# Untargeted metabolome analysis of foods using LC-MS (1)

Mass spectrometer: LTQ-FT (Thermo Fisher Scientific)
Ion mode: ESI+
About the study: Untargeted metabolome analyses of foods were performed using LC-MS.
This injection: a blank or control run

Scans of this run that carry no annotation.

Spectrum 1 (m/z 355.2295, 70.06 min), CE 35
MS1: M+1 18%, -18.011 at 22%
strong (>30%): 337.278
medium (5-30%): 174.909 188.970 193.057 210.983 243.047 297.170 313.934 319.234
weak (<5%): 186.849 225.121 241.155 255.023 267.135

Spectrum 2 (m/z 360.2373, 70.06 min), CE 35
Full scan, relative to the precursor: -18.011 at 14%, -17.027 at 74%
strong (>30%): 183.123 265.233 302.213 307.253 324.938 328.849 341.821 343.154
medium (5-30%): 108.928 207.221 249.192 266.245 271.223 289.248

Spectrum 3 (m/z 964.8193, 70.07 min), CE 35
strong (>30%): 458.048 717.906 920.292 946.206

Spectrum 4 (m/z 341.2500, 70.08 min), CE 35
strong (>30%): 323.350
medium (5-30%): 247.252 295.122
weak (<5%): 169.219 173.163 190.936 241.085

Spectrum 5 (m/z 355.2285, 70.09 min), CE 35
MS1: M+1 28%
strong (>30%): 337.265
medium (5-30%): 313.792
weak (<5%): 157.007 163.921 173.109 205.211 240.960 260.869 301.293 319.085 339.418

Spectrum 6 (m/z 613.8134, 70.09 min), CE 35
strong (>30%): 283.133 341.917 564.013 582.171 595.666 596.329
medium (5-30%): 205.207 265.143 395.428 408.855 475.274 526.474 551.976 567.174

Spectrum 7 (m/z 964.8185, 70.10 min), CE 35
strong (>30%): 350.087 946.333

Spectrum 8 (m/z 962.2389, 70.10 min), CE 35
strong (>30%): 740.004 774.099 805.357 945.060
medium (5-30%): 392.752 455.255 820.546 944.136

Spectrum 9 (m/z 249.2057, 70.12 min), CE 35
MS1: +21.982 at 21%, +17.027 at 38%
strong (>30%): 172.988
medium (5-30%): 116.881 175.017 231.082
weak (<5%): 80.934 171.044 190.845

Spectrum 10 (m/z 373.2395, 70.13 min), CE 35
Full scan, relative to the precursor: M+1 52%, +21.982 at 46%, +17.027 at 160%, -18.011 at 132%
strong (>30%): 355.205
medium (5-30%): 179.049 279.295 281.053 309.199 337.185 351.960
weak (<5%): 147.127 175.066 224.842 255.221 265.013 326.870 356.119

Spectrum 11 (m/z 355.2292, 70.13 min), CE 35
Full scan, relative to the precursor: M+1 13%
strong (>30%): 337.211
medium (5-30%): 313.853
weak (<5%): 145.122 147.163 211.095 225.190 239.259 261.231 319.211

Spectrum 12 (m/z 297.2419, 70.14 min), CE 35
strong (>30%): 279.171
medium (5-30%): 167.025 239.180 251.082 261.083
weak (<5%): 168.980 198.166 236.833 257.214 269.286
